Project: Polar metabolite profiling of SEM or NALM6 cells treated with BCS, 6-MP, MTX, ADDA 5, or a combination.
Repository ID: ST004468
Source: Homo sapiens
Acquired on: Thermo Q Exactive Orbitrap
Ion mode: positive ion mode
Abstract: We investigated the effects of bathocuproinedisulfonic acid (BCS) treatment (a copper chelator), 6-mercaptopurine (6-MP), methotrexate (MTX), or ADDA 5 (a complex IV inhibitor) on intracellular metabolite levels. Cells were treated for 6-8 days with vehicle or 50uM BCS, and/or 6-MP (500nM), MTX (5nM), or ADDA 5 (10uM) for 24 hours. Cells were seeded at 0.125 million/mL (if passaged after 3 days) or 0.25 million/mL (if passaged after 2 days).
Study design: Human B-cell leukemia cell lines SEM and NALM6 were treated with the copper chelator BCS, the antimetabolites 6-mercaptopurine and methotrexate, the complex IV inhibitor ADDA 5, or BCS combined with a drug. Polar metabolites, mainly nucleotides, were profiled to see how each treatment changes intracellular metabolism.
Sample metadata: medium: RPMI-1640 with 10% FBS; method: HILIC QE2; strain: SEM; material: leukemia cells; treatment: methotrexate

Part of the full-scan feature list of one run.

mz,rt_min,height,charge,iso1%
163.050,5.11,1.3e5,-,-
195.076,5.14,9.4e5,-,-
179.082,5.14,7.5e5,-,-
227.048,5.14,6.9e5,-,-
518.044,5.14,5.7e5,-,-
187.071,5.14,2.1e5,-,-
495.027,5.14,1.7e5,-,-
494.043,5.14,1.6e5,-,-
243.043,5.14,1.4e5,-,-
138.055,5.16,6.2e5,-,-
282.054,5.16,4.3e5,-,-
211.054,5.16,2.7e5,-,-
150.055,5.16,2.5e5,-,-
200.001,5.16,1.5e5,-,-
196.043,5.16,1.5e5,-,-
181.061,5.16,1.3e5,-,-
216.124,5.16,1.3e5,-,-
182.045,5.16,1.3e5,-,-
202.071,5.18,9.6e5,-,-
155.081,5.18,9.1e5,-,-
157.061,5.18,6.0e5,-,-
212.038,5.18,2.0e5,-,-
268.075,5.18,1.4e5,-,-
207.088,5.18,1.3e5,-,-
252.098,5.18,1.2e5,-,-
422.011,5.21,1.6e5,-,-
420.318,5.21,1.5e5,-,-
146.092,5.21,1.3e5,-,-
214.071,5.23,3.4e5,-,-
174.095,5.26,6.5e5,-,-
414.043,5.26,2.0e5,-,-
287.015,5.31,4.8e5,-,-
519.046,5.31,1.3e5,-,-
104.071,5.33,3.2e5,-,-
424.026,5.33,2.9e5,-,-
225.033,5.33,1.5e5,-,-
210.135,5.33,1.3e5,-,-
129.066,5.35,1.2e6,-,-
266.059,5.35,2.2e5,-,-
233.114,5.35,1.4e5,-,-
200.176,5.38,2.6e5,-,-
135.081,5.40,1.8e5,-,-
173.082,5.40,1.7e5,-,-
184.006,5.43,3.7e5,-,-
296.069,5.43,1.3e5,-,-
152.016,5.45,3.3e5,-,-
108.044,5.45,1.8e5,-,-
86.073,5.45,1.5e5,-,-
100.063,5.47,1.5e6,-,-
86.079,5.47,1.0e6,-,-
82.053,5.47,9.7e5,-,-
101.035,5.47,7.0e5,-,-
97.063,5.47,6.1e5,-,-
124.051,5.47,6.0e5,-,-
96.056,5.47,4.2e5,-,-
149.095,5.47,3.8e5,-,-
124.094,5.47,3.7e5,-,-
130.159,5.47,3.6e5,-,-
162.090,5.47,2.5e5,-,-
209.092,5.47,1.5e5,-,-
157.097,5.47,1.3e5,-,-
482.051,5.50,5.3e5,-,-
520.059,5.50,2.5e5,-,-
151.061,5.50,1.4e5,-,-
338.034,5.50,1.3e5,-,-
138.116,5.52,2.7e5,-,-
437.021,5.52,2.1e5,-,-
493.048,5.52,1.9e5,-,-
317.045,5.52,1.7e5,-,-
413.983,5.55,5.1e5,-,-
188.055,5.55,2.4e5,-,-
247.092,5.55,1.9e5,-,-
418.007,5.55,1.6e5,-,-
248.114,5.55,1.5e5,-,-
294.054,5.57,9.1e5,-,-
364.989,5.57,8.8e5,1,27
337.031,5.57,8.6e5,-,-
319.020,5.57,7.1e5,-,-
336.023,5.57,5.6e5,-,-
124.051,5.57,5.5e5,-,-
267.043,5.57,4.9e5,-,-
275.123,5.57,4.2e5,-,-
181.991,5.57,4.1e5,-,-
243.023,5.57,3.7e5,-,-
266.023,5.57,3.5e5,-,-
269.059,5.57,3.0e5,-,-
178.097,5.57,3.0e5,-,-
295.049,5.57,2.5e5,-,-
308.069,5.57,2.4e5,-,-
362.973,5.57,2.3e5,-,-
216.124,5.57,2.3e5,-,-
298.049,5.57,2.2e5,-,-
321.065,5.57,2.2e5,-,-
348.994,5.57,2.0e5,-,-
335.080,5.57,1.8e5,-,-
323.080,5.57,1.7e5,-,-
214.109,5.57,1.5e5,-,-
203.093,5.57,1.4e5,-,-
234.135,5.57,1.4e5,-,-
162.066,5.57,1.4e5,-,-
